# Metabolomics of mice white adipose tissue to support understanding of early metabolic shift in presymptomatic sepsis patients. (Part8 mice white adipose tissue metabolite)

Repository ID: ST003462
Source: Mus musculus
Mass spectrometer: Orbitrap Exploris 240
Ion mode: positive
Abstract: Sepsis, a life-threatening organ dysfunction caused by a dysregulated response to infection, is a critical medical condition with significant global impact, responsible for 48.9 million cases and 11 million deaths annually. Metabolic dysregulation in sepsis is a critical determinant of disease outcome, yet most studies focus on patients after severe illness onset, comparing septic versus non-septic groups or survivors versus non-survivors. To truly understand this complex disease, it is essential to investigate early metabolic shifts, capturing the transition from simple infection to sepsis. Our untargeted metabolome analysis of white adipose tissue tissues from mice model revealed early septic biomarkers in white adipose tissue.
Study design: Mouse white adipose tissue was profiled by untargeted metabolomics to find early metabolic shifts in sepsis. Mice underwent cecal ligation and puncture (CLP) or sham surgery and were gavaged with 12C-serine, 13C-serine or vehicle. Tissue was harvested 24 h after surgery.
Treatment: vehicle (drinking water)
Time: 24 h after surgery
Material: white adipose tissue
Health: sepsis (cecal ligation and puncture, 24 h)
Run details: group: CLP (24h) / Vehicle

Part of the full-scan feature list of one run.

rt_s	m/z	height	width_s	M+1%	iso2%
356	258.170	3.8e5	3	-	-
356	85.065	3.3e5	3	-	-
356	469.223	2.5e5	3	-	-
356	557.315	2.1e5	4	68	-
356	544.255	2.1e5	3	-	-
356	279.137	2.0e5	4	-	-
357	345.145	1.1e6	3	-	-
357	536.247	5.8e5	3	-	-
357	279.198	5.0e5	3	-	-
357	293.191	4.8e5	3	-	-
357	569.791	4.5e5	3	45	-
357	376.187	3.7e5	3	-	-
357	487.782	3.5e5	3	59	-
357	484.325	3.2e5	3	-	-
357	159.102	3.1e5	3	-	-
357	605.342	2.9e5	3	-	-
357	585.375	2.9e5	3	-	-
357	494.765	2.8e5	3	-	-
357	300.192	2.7e5	5	-	-
357	654.355	2.4e5	3	-	-
357	360.213	2.3e5	7	-	-
357	561.285	2.1e5	4	-	-
357	313.122	1.8e6	4	13	-
357	344.211	9.0e5	3	34	-
357	253.152	8.4e5	3	-	-
357	388.219	6.1e5	3	-	-
357	278.117	5.8e5	3	-	-
357	755.412	5.7e5	3	-	-
357	581.811	4.0e5	3	-	-
357	755.745	3.7e5	3	-	-
357	566.811	3.4e5	3	-	-
357	95.060	2.2e5	4	-	-
357	614.807	2.1e5	3	58	-
357	519.270	2.0e5	3	-	-
358	250.094	1.0e6	3	-	-
358	199.144	9.4e5	3	-	-
358	310.174	8.7e5	3	-	-
358	338.698	8.6e5	3	-	-
358	551.544	6.3e5	3	64	-
358	663.143	4.9e5	3	-	-
